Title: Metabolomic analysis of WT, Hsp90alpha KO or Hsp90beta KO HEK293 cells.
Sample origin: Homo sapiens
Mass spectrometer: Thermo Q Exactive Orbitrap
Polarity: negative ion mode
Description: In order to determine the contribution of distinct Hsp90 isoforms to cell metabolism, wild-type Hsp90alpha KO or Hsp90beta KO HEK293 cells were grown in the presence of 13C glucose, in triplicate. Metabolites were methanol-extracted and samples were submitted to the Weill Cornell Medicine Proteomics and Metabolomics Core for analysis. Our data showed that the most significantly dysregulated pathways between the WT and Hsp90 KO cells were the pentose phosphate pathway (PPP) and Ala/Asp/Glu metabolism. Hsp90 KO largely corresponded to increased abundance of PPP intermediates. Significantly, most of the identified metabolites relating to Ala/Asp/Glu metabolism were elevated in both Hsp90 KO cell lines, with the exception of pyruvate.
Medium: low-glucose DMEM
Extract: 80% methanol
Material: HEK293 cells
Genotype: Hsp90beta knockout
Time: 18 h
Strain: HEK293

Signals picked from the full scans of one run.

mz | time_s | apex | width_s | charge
72.993 | 783 | 1.4e5 | 123 | -
327.070 | 783 | 5.0e4 | 18 | -
178.051 | 783 | 3.5e4 | 17 | -
183.041 | 783 | 3.4e4 | 9 | -
111.020 | 784 | 3.3e5 | 11 | -
252.973 | 784 | 1.5e5 | 13 | -
364.944 | 784 | 9.6e4 | 10 | -
350.950 | 784 | 8.8e4 | 9 | -
123.056 | 784 | 8.6e4 | 303 | -
126.936 | 784 | 4.5e4 | 11 | -
96.512 | 784 | 3.9e4 | 8 | -
269.978 | 785 | 1.3e5 | 8 | -
123.020 | 785 | 8.2e4 | 301 | -
121.039 | 785 | 7.9e4 | 177 | -
417.021 | 785 | 7.4e4 | 24 | -
275.022 | 785 | 6.7e4 | 8 | -
357.125 | 785 | 4.5e4 | 8 | -
172.001 | 786 | 2.3e5 | 14 | -
97.041 | 786 | 8.6e4 | 296 | -
168.067 | 786 | 3.6e4 | 39 | -
256.236 | 788 | 9.8e4 | 112 | -
133.055 | 788 | 8.1e4 | 18 | -
125.044 | 788 | 4.5e4 | 6 | -
128.072 | 788 | 3.4e4 | 6 | -
338.988 | 789 | 8.7e4 | 23 | -
152.047 | 789 | 5.5e4 | 279 | -
307.151 | 789 | 3.8e4 | 17 | -
368.071 | 789 | 3.5e4 | 9 | -
238.981 | 789 | 3.4e4 | 9 | -
97.029 | 789 | 3.2e4 | 34 | -
71.014 | 790 | 2.8e5 | 22 | -
701.952 | 790 | 1.9e5 | 22 | -
319.044 | 790 | 1.9e5 | 17 | -
625.952 | 790 | 1.5e5 | 10 | -
303.012 | 790 | 1.1e5 | 12 | -
193.643 | 790 | 7.4e4 | 13 | -
821.906 | 790 | 6.0e4 | 30 | -
460.028 | 790 | 6.0e4 | 14 | -
116.043 | 790 | 5.7e4 | 302 | -
706.968 | 790 | 4.3e4 | 7 | -
